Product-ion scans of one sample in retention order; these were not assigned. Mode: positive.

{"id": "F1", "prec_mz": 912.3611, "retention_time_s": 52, "mz_values": [167.0332, 197.0442, 204.0864, 217.1199, 274.0911, 275.0929, 292.1021, 660.2828, 876.3879, 877.3941], "intensity_values": [169, 193, 149, 148, 999, 126, 358, 247, 283, 180]}

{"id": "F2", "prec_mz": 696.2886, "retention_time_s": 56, "mz_values": [167.0338, 179.0323, 186.0750, 197.0422, 204.0861, 215.0564, 215.1387, 232.0782, 274.0920, 292.1014], "intensity_values": [367, 174, 209, 349, 306, 179, 557, 200, 999, 233]}

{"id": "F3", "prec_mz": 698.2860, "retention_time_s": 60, "mz_values": [138.0562, 197.0444, 204.0840, 215.1396, 216.0929, 234.1091, 256.0781, 274.0911, 292.1021, 448.2406], "intensity_values": [192, 449, 338, 222, 214, 206, 257, 999, 320, 202]}

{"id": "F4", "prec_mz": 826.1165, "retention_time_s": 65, "mz_values": [126.0524, 144.0773, 146.0597, 170.0590, 188.0701, 189.0746, 204.0835, 205.0987, 622.0267, 623.0283], "intensity_values": [43, 36, 95, 36, 628, 58, 66, 111, 999, 224]}

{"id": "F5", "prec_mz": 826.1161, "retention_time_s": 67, "mz_values": [146.0627, 186.0779, 188.0705, 204.0849, 205.0964, 540.0042, 621.9369, 622.0294, 623.0313, 624.0266], "intensity_values": [49, 36, 415, 69, 147, 54, 36, 999, 174, 45]}

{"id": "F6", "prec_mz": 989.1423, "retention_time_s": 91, "mz_values": [106.0648, 160.0432, 175.0862, 189.0700, 191.0843, 307.1095, 324.1364, 325.1399, 326.1378, 368.1256], "intensity_values": [129, 134, 167, 134, 155, 447, 999, 174, 130, 255]}

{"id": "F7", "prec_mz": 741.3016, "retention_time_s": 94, "mz_values": [167.0334, 186.0762, 197.0444, 204.0871, 229.1191, 274.0919, 275.0937, 292.1022, 306.1656, 534.2742], "intensity_values": [240, 157, 261, 303, 185, 999, 154, 242, 208, 389]}

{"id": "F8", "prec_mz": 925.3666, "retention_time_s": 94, "mz_values": [175.0862, 204.0861, 274.0926, 292.1028, 307.1110, 324.1373, 325.1388, 368.1237, 495.1825, 534.2756], "intensity_values": [124, 243, 327, 190, 420, 999, 138, 342, 162, 477]}

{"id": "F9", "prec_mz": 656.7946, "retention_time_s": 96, "mz_values": [126.0556, 138.0561, 167.0335, 186.0753, 196.0621, 197.0453, 204.0840, 274.0918, 292.1042, 324.1372], "intensity_values": [344, 269, 334, 368, 278, 286, 268, 999, 240, 416]}

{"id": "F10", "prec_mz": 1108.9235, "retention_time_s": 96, "mz_values": [204.0899, 274.0896, 292.0962, 307.1101, 324.1357, 325.1408, 366.1412, 368.1305, 495.1820, 534.2756], "intensity_values": [621, 426, 241, 294, 999, 375, 303, 719, 271, 350]}

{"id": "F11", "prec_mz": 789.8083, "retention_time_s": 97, "mz_values": [167.0330, 186.0779, 197.0430, 204.0897, 227.1015, 274.0911, 275.0958, 292.1028, 344.1809, 631.2910], "intensity_values": [227, 186, 233, 167, 173, 999, 202, 330, 811, 379]}

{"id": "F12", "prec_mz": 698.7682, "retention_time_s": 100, "mz_values": [121.0275, 126.0545, 167.0334, 186.0762, 197.0443, 204.0860, 247.1114, 274.0912, 275.0937, 292.1017], "intensity_values": [178, 148, 323, 188, 272, 262, 195, 999, 160, 278]}

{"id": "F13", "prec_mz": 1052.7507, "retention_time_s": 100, "mz_values": [167.0340, 168.0660, 186.0755, 204.0864, 256.0793, 274.0911, 275.0958, 292.1020, 366.1388, 495.1806], "intensity_values": [190, 158, 248, 524, 124, 999, 172, 356, 189, 103]}

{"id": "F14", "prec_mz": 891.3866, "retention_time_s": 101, "mz_values": [126.0558, 138.0540, 144.0659, 168.0646, 186.0748, 204.0865, 324.1371, 366.1384, 472.2380, 759.3856], "intensity_values": [349, 218, 164, 162, 747, 999, 210, 353, 644, 342]}

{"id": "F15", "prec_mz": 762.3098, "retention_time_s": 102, "mz_values": [167.0329, 179.0338, 197.0446, 204.0852, 229.1178, 274.0903, 292.1002, 306.1649, 316.1017, 534.2744], "intensity_values": [429, 532, 391, 304, 261, 999, 306, 345, 679, 511]}

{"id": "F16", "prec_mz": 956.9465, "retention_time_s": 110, "mz_values": [126.0550, 167.0342, 186.0765, 197.0446, 204.0859, 256.0798, 274.0918, 275.0950, 292.1027, 751.4339], "intensity_values": [96, 146, 98, 159, 236, 131, 999, 142, 339, 124]}

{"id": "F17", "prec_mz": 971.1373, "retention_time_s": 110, "mz_values": [106.0655, 160.0429, 174.0549, 192.0475, 211.0706, 333.0890, 350.1158, 351.1183, 622.0283, 623.0304], "intensity_values": [258, 120, 136, 213, 36, 32, 305, 64, 999, 125]}

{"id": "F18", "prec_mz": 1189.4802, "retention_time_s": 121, "mz_values": [462.2664, 463.2696, 478.2610, 480.2770, 481.2795, 498.2876, 499.2899, 514.2798, 516.2951, 1031.5848], "intensity_values": [999, 221, 201, 795, 207, 702, 127, 151, 145, 131]}

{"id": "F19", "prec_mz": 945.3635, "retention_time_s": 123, "mz_values": [160.0429, 161.0460, 191.0818, 337.2518, 350.1159, 351.1191, 462.2661, 463.2701, 480.2766, 498.2879], "intensity_values": [999, 78, 128, 68, 422, 92, 288, 80, 112, 68]}

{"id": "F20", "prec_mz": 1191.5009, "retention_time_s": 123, "mz_values": [337.2512, 462.2665, 463.2708, 480.2759, 481.2805, 498.2870, 499.2899, 516.2971, 1013.5735, 1031.5875], "intensity_values": [102, 999, 308, 707, 174, 545, 185, 143, 138, 124]}

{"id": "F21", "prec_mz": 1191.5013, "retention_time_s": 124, "mz_values": [337.2520, 462.2661, 463.2699, 480.2767, 481.2802, 498.2868, 499.2892, 516.2961, 1013.5787, 1031.5881], "intensity_values": [105, 999, 308, 796, 274, 542, 185, 115, 91, 127]}

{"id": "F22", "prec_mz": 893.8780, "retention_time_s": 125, "mz_values": [227.1423, 315.1600, 319.2396, 337.2511, 351.2305, 462.2666, 463.2675, 480.2773, 481.2795, 498.2863], "intensity_values": [112, 111, 122, 372, 107, 999, 322, 574, 336, 209]}

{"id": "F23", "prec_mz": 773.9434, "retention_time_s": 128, "mz_values": [126.0219, 337.2505, 338.2563, 355.2623, 356.2681, 462.2657, 463.2700, 480.2762, 481.2785, 498.2878], "intensity_values": [598, 345, 72, 199, 72, 623, 225, 999, 273, 147]}

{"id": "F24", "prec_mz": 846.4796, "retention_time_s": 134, "mz_values": [267.1731, 331.1888, 337.2511, 338.2542, 462.2662, 463.2687, 464.2675, 480.2757, 481.2794, 498.2862], "intensity_values": [134, 85, 247, 71, 999, 265, 75, 353, 91, 107]}

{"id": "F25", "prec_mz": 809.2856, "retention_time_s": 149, "mz_values": [205.0975, 299.1390, 300.1411, 301.1190, 327.1321, 409.1434, 411.1552, 587.1935, 603.1844, 809.2837], "intensity_values": [152, 999, 159, 125, 150, 119, 92, 87, 84, 479]}

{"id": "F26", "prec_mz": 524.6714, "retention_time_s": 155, "mz_values": [106.0650, 114.0366, 160.0432, 165.0904, 173.0713, 201.0662, 213.0656, 217.0645, 259.0722, 333.0889], "intensity_values": [340, 276, 999, 125, 130, 195, 120, 87, 264, 391]}

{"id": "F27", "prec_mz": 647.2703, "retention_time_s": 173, "mz_values": [190.0860, 255.1128, 286.1293, 299.1382, 300.1418, 301.1170, 327.1348, 441.1648, 443.1808, 647.2703], "intensity_values": [73, 131, 72, 999, 209, 86, 102, 107, 112, 235]}

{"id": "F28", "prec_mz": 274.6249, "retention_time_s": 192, "mz_values": [104.1083, 124.9984, 178.9189, 184.0736, 188.9225, 190.9630, 196.9287, 214.9387, 216.9785, 256.0028], "intensity_values": [430, 358, 326, 830, 334, 445, 417, 999, 349, 580]}

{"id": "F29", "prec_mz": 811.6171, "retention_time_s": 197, "mz_values": [104.1068, 165.0886, 184.0730, 185.0786, 258.1093, 475.3607, 476.3077, 494.3228, 495.3249, 496.3229], "intensity_values": [391, 58, 702, 153, 51, 50, 117, 999, 352, 55]}

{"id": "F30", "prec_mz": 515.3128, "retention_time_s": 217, "mz_values": [104.1069, 146.9816, 164.9920, 184.0739, 216.9772, 313.2728, 314.2751, 459.2473, 460.2470, 478.3293], "intensity_values": [488, 353, 50, 42, 40, 281, 53, 999, 116, 60]}

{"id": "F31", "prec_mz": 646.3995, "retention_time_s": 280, "mz_values": [165.0914, 166.0953, 199.0217, 468.3591, 469.3644, 470.3676, 471.3706, 627.3839, 646.3984], "intensity_values": [66, 37, 128, 26, 999, 455, 96, 34, 98]}

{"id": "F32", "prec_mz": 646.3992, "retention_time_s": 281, "mz_values": [165.0911, 166.0954, 181.0099, 199.0211, 468.3580, 469.3641, 470.3676, 471.3709, 627.3824, 646.3981], "intensity_values": [36, 26, 26, 138, 25, 999, 341, 82, 39, 59]}

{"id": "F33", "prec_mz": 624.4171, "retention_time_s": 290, "mz_values": [165.0914, 166.0946, 393.9723, 413.9782, 455.9876, 475.9964, 477.9876, 540.0051, 558.0174, 622.0276], "intensity_values": [858, 85, 39, 43, 33, 40, 68, 147, 66, 999]}

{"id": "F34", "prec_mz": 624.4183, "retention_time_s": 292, "mz_values": [165.0910, 166.0936, 393.9681, 413.9778, 415.9736, 455.9837, 477.9867, 540.0048, 558.0153, 622.0275], "intensity_values": [510, 43, 49, 34, 40, 36, 61, 141, 64, 999]}

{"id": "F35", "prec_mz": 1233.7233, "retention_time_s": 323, "mz_values": [126.0550, 138.0570, 168.0648, 186.0749, 187.0811, 204.0867, 366.1386, 367.1414, 526.4847, 544.4929], "intensity_values": [66, 119, 66, 511, 65, 781, 999, 163, 65, 132]}

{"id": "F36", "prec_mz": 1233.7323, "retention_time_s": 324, "mz_values": [138.0610, 144.0640, 168.0643, 186.0747, 204.0873, 205.0901, 366.1392, 367.1390, 978.0259, 1021.7233], "intensity_values": [68, 201, 96, 401, 787, 222, 999, 120, 68, 58]}

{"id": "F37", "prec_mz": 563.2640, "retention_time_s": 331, "mz_values": [106.0640, 129.0641, 161.1438, 184.0725, 191.0903, 309.1105, 490.2358, 503.2104, 504.2457, 563.2628], "intensity_values": [54, 37, 37, 37, 45, 63, 49, 35, 52, 999]}

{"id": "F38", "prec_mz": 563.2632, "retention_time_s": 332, "mz_values": [130.0521, 144.0610, 174.0577, 175.0861, 184.0703, 191.0781, 309.1507, 324.1299, 504.2506, 563.2634], "intensity_values": [52, 52, 87, 51, 83, 63, 52, 86, 155, 999]}

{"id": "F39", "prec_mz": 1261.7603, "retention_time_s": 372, "mz_values": [138.0555, 144.0655, 168.0663, 186.0764, 187.0792, 204.0869, 205.0903, 366.1397, 367.1414, 572.5188], "intensity_values": [50, 59, 59, 289, 34, 573, 43, 999, 162, 41]}

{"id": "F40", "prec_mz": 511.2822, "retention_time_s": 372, "mz_values": [92.0466, 133.0970, 142.9392, 159.1154, 160.9522, 195.1251, 219.2054, 257.2411, 272.9844, 499.3424], "intensity_values": [96, 99, 999, 94, 184, 94, 88, 105, 88, 88]}

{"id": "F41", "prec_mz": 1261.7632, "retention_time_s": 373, "mz_values": [126.0548, 138.0539, 144.0669, 168.0664, 186.0764, 204.0871, 205.0899, 366.1396, 367.1417, 572.5225], "intensity_values": [43, 53, 62, 64, 371, 736, 61, 999, 150, 62]}

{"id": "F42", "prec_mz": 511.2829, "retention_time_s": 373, "mz_values": [142.9393, 144.9367, 147.1160, 160.9532, 163.0963, 247.1348, 278.1646, 289.2158, 370.3610, 374.2559], "intensity_values": [999, 82, 159, 151, 77, 85, 90, 90, 92, 87]}

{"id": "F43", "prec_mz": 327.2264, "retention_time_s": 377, "mz_values": [124.0904, 159.0601, 162.0910, 186.1893, 186.2216, 187.2217, 203.1288, 218.1566, 219.1556, 325.2711], "intensity_values": [69, 84, 75, 89, 999, 140, 87, 78, 73, 73]}

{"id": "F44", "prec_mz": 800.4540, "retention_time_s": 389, "mz_values": [146.9830, 184.0743, 208.1277, 315.0574, 372.0829, 373.0843, 374.0795, 619.4540, 622.5671, 800.4453], "intensity_values": [135, 228, 62, 107, 999, 195, 135, 86, 69, 286]}

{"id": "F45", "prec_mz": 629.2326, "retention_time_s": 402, "mz_values": [225.0378, 285.0108, 299.0648, 331.1022, 332.1038, 343.1033, 355.0696, 356.0714, 359.0280, 373.0787], "intensity_values": [261, 249, 272, 999, 172, 361, 518, 156, 178, 170]}

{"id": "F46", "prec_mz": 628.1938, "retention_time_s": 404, "mz_values": [223.0630, 225.0406, 281.0510, 285.0094, 299.0618, 331.1028, 332.1088, 343.1036, 355.0665, 356.0732], "intensity_values": [329, 256, 171, 220, 460, 999, 165, 300, 645, 181]}

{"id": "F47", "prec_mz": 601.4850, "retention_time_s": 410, "mz_values": [197.0111, 213.0049, 229.0018, 231.0181, 232.9965, 247.0108, 248.9928, 267.0907, 281.1064, 601.4832], "intensity_values": [285, 425, 381, 502, 525, 999, 203, 215, 183, 306]}

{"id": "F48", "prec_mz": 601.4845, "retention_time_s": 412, "mz_values": [197.0104, 213.0058, 217.0015, 229.0030, 231.0155, 232.9961, 247.0119, 267.0902, 281.1056, 601.4883], "intensity_values": [465, 321, 261, 562, 540, 572, 999, 309, 215, 494]}

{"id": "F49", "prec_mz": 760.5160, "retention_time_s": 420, "mz_values": [148.0039, 184.0743, 185.0753, 395.2625, 430.0877, 484.2466, 502.2591, 503.2645, 520.2691, 758.5282], "intensity_values": [999, 628, 137, 180, 75, 108, 403, 173, 185, 95]}

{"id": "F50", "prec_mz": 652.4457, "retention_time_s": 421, "mz_values": [147.1150, 184.0752, 190.1199, 202.1234, 218.1530, 219.1567, 220.1520, 435.3016, 436.3030, 437.3073], "intensity_values": [46, 78, 59, 52, 999, 180, 48, 971, 265, 111]}

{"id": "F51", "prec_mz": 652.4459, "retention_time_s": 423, "mz_values": [176.1093, 178.1153, 184.0765, 218.1536, 219.1568, 298.2163, 339.2242, 435.2998, 436.3006, 437.3061], "intensity_values": [41, 42, 38, 999, 141, 38, 37, 947, 270, 66]}

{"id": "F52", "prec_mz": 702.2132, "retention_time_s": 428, "mz_values": [167.0550, 223.0635, 225.0428, 285.0086, 299.0610, 355.0693, 356.0701, 359.0280, 360.0291, 371.1021], "intensity_values": [243, 594, 381, 382, 678, 999, 450, 496, 222, 424]}

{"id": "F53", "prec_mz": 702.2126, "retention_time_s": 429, "mz_values": [167.0545, 184.0739, 223.0631, 225.0423, 285.0096, 299.0614, 355.0699, 356.0704, 359.0265, 361.0260], "intensity_values": [235, 290, 548, 383, 628, 724, 999, 435, 438, 260]}

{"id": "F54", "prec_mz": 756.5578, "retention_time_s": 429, "mz_values": [126.0195, 149.1354, 184.0734, 185.0742, 337.2545, 355.2343, 369.6551, 462.2762, 480.2693, 756.5585], "intensity_values": [34, 55, 466, 59, 44, 55, 37, 43, 64, 999]}

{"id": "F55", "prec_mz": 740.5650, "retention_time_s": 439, "mz_values": [107.0783, 133.0879, 184.0724, 190.1724, 215.0040, 281.1920, 283.2863, 337.1070, 416.3439, 740.5661], "intensity_values": [109, 74, 123, 106, 88, 81, 74, 76, 81, 999]}

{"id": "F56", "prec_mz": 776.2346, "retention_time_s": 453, "mz_values": [223.0613, 225.0424, 285.0097, 299.0609, 300.0637, 355.0688, 356.0695, 357.0680, 359.0264, 371.1000], "intensity_values": [589, 284, 436, 562, 262, 999, 459, 293, 646, 337]}

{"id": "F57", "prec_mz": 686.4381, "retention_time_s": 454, "mz_values": [200.9850, 247.0190, 309.2719, 379.2627, 391.0834, 497.2755, 609.4143, 627.4097, 683.4534, 686.4371], "intensity_values": [66, 86, 68, 61, 81, 105, 77, 70, 68, 999]}

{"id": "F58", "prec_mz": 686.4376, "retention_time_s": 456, "mz_values": [101.0689, 186.1189, 255.2300, 264.1929, 312.3334, 317.1061, 386.2039, 508.5068, 684.5212, 686.4387], "intensity_values": [174, 209, 174, 159, 159, 169, 164, 164, 323, 999]}

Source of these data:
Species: Mus musculus
Mass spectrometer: impact
Run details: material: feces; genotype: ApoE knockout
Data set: ApoE-Knockout Mice Hypoxia Antibiotics
